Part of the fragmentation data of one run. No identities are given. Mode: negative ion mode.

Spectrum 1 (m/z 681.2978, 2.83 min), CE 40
strong (>30%): 50.0811 56.9702 95.1034 213.1447 220.1438 301.7893

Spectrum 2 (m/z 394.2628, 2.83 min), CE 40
strong (>30%): 61.9871 301.7914
medium (5-30%): 59.0130 179.9244 312.7972

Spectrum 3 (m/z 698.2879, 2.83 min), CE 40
strong (>30%): 61.9870
medium (5-30%): 58.0834 142.9211 301.7993

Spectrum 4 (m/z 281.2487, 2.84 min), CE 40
strong (>30%): 281.2484
weak (<5%): 70.3107

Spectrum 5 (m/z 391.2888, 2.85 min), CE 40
strong (>30%): 59.0126

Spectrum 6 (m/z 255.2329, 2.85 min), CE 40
strong (>30%): 255.2329
weak (<5%): 255.2960

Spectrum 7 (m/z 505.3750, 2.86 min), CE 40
strong (>30%): 52.9199 59.0126 147.9918 301.6833 301.8023 309.8835 337.8263 444.2056

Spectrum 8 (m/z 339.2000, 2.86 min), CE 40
strong (>30%): 163.1124 183.0112 339.1960
medium (5-30%): 226.8999

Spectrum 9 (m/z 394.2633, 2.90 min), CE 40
strong (>30%): 61.9871
medium (5-30%): 76.0982 101.9504 301.7753 301.8082 311.1764

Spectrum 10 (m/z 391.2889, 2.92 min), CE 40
strong (>30%): 59.0125
weak (<5%): 331.2693

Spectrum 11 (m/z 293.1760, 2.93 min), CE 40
strong (>30%): 96.9589 193.1590 220.1473 221.1542 236.1044 293.1772
medium (5-30%): 71.0127 136.0885 192.1150 249.1845 287.2529

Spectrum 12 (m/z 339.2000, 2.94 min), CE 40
strong (>30%): 183.0112 339.1993
medium (5-30%): 69.0395 178.8160 301.7874

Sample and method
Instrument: Thermo Q Exactive HF hybrid Orbitrap
Sample: run type: blank
Project: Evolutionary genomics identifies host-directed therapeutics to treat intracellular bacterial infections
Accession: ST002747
